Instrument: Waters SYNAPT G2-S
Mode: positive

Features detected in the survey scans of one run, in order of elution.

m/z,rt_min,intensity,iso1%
498.022,11.30,5.8e2,-
530.251,11.31,6.8e2,-
148.001,11.36,5.7e2,-
310.686,11.41,7.1e2,-
503.236,11.41,9.5e2,-
389.156,11.41,6.5e2,-
239.124,11.42,6.8e2,-
332.191,11.44,6.7e2,-
359.137,11.46,1.2e3,-
342.698,11.46,9.1e2,-
309.213,11.46,6.9e2,-
479.235,11.46,8.1e2,-
263.060,11.46,7.1e2,-
560.275,11.49,5.7e2,-
268.663,11.49,5.7e2,-
365.203,11.51,6.6e2,-
530.262,11.51,6.2e2,-
445.213,11.57,8.4e2,-
332.193,11.57,5.9e2,-
351.204,11.62,8.8e2,-
636.274,11.62,6.5e2,-
362.178,11.62,6.4e2,-
215.091,11.65,6.7e2,-
389.153,11.67,9.1e2,-
465.224,11.68,6.5e2,-
283.182,11.68,5.6e2,-
245.627,11.69,6.0e2,-
311.169,11.71,6.6e2,-
342.698,11.72,8.7e2,-
662.011,11.73,7.2e2,-
255.171,11.78,8.1e2,-
337.186,11.78,6.5e2,-
326.118,11.78,5.6e2,-
292.118,11.80,1.1e3,-
717.005,11.80,6.2e2,-
285.196,11.82,1.1e3,-
311.166,11.82,9.5e2,-
529.266,11.84,1.3e3,-
515.254,11.84,1.2e3,-
574.271,11.84,6.1e2,-
445.203,11.86,1.1e3,-
465.215,11.86,8.3e2,-
643.359,11.86,7.9e2,-
245.628,11.86,5.9e2,-
271.190,11.86,5.7e2,-
714.012,11.88,9.5e2,-
199.133,11.88,7.0e2,-
327.200,11.88,6.4e2,-
658.016,11.90,9.6e2,-
388.169,11.90,7.0e2,-
227.157,11.90,5.6e2,-
438.265,11.90,9.4e2,-
603.022,11.90,9.3e2,-
701.305,11.90,6.5e2,-
409.251,11.90,5.9e2,-
532.285,11.90,5.6e2,-
607.011,11.91,1.3e3,-
324.180,11.91,1.1e3,-
530.250,11.91,1.1e3,-
450.222,11.91,8.4e2,-
364.707,11.91,8.0e2,-
297.178,11.91,7.1e2,-
418.159,11.91,7.0e2,-
385.151,11.91,6.9e2,-
494.243,11.91,6.7e2,-
505.248,11.91,6.2e2,-
362.137,11.91,5.9e2,-
311.174,11.93,6.0e2,-
500.257,11.93,5.9e2,-
479.213,11.95,6.9e2,-
560.289,11.97,6.1e2,-
715.011,12.02,1.1e3,-
411.238,12.02,8.6e2,-
327.206,12.05,9.1e2,-
311.170,12.05,7.9e2,-
500.259,12.05,6.2e2,-
590.301,12.08,7.0e2,24
445.222,12.09,7.5e2,-
504.251,12.09,8.2e2,-
553.217,12.09,7.9e2,-
359.698,12.09,7.5e2,-
611.253,12.09,6.3e2,-
429.172,12.09,6.2e2,-
302.156,12.09,6.0e2,-
582.293,12.09,5.7e2,-
518.254,12.10,5.7e2,-
433.176,12.12,9.9e2,-
323.174,12.12,5.7e2,-
284.178,12.12,5.7e2,-
311.167,12.12,1.2e3,-
239.126,12.12,1.2e3,-
550.023,12.12,8.0e2,-
336.028,12.12,7.5e2,-
294.648,12.12,7.4e2,-
283.181,12.12,7.3e2,-
365.204,12.12,6.6e2,-
343.203,12.12,6.4e2,-
434.208,12.12,6.2e2,-
227.123,12.15,8.1e2,-
353.218,12.18,9.4e2,-
552.015,12.18,5.7e2,-
240.175,12.18,9.9e2,-
599.302,12.18,9.9e2,-
332.191,12.18,9.4e2,-
271.193,12.18,9.0e2,-
221.159,12.18,8.5e2,-
268.661,12.18,8.1e2,-
363.138,12.18,6.5e2,-
472.520,12.18,6.3e2,-
389.160,12.18,5.9e2,-
1194.002,12.18,5.8e2,-
531.279,12.24,1.0e3,-
448.243,12.26,8.0e2,-
330.182,12.26,6.6e2,-
292.120,12.27,9.9e2,-
636.273,12.27,7.5e2,-
327.206,12.29,8.9e2,-
309.685,12.30,6.4e2,-
404.144,12.30,5.9e2,-
775.425,12.31,8.8e2,80
227.159,12.31,8.5e2,-
517.261,12.31,7.0e2,-
311.170,12.32,7.4e2,-
479.239,12.35,7.7e2,-
389.152,12.40,9.8e2,-
311.165,12.40,8.4e2,-
315.115,12.40,8.4e2,-
500.265,12.40,5.7e2,-
660.014,12.40,1.0e3,-
636.265,12.40,8.0e2,-
245.626,12.40,7.5e2,-
712.018,12.40,6.6e2,-
488.241,12.40,6.1e2,-
573.275,12.40,5.7e2,-
479.206,12.44,8.0e2,-
494.247,12.44,7.7e2,-
512.236,12.44,7.5e2,-
392.171,12.44,6.7e2,-
324.683,12.44,6.0e2,-
371.204,12.46,7.1e2,-
365.202,12.48,9.6e2,-
216.054,12.48,7.3e2,-
479.230,12.48,5.8e2,-
228.668,12.50,7.4e2,-
302.157,12.50,6.9e2,-
297.178,12.53,7.6e2,-
393.021,12.56,1.0e3,-
446.205,12.56,9.6e2,-
311.170,12.56,9.5e2,-
548.205,12.56,9.4e2,-
280.655,12.56,7.6e2,-
532.279,12.56,6.0e2,-
362.178,12.56,5.8e2,-
863.976,12.56,5.8e2,-
504.244,12.58,1.2e3,-
275.157,12.58,9.2e2,-
559.262,12.58,9.1e2,-
560.289,12.58,8.6e2,-
635.262,12.58,7.9e2,-
207.017,12.58,7.6e2,-
479.244,12.58,7.3e2,-
548.259,12.58,6.8e2,-
360.194,12.58,6.5e2,-
197.624,12.58,5.9e2,-
266.167,12.59,6.4e2,-
500.243,12.61,8.4e2,-
606.016,12.61,5.8e2,-
603.027,12.61,5.7e2,-
465.221,12.61,1.1e3,-
422.207,12.61,8.6e2,-
573.274,12.61,8.1e2,-
350.219,12.61,8.1e2,-
1193.999,12.61,6.1e2,-
625.311,12.61,6.1e2,-
556.013,12.61,5.6e2,-
338.026,12.65,9.0e2,-
403.204,12.69,8.4e2,-
434.205,12.69,8.3e2,-
479.240,12.71,8.6e2,-
502.258,12.71,6.4e2,-
189.045,12.75,1.3e3,-
280.651,12.75,7.9e2,-
192.127,12.76,6.1e2,-
605.022,12.78,9.3e2,-
516.248,12.78,5.8e2,-
324.684,12.80,8.5e2,-
505.240,12.80,6.6e2,-
559.262,12.81,1.3e3,-
577.293,12.81,1.1e3,35
636.268,12.81,9.8e2,-
391.025,12.81,9.4e2,-
340.023,12.81,8.2e2,-
565.254,12.81,8.2e2,-
342.206,12.81,8.1e2,-
216.052,12.81,6.0e2,-
427.205,12.82,1.1e3,-
514.277,12.82,9.8e2,-
215.090,12.82,8.8e2,-
516.259,12.82,6.7e2,-
433.179,12.87,8.5e2,-
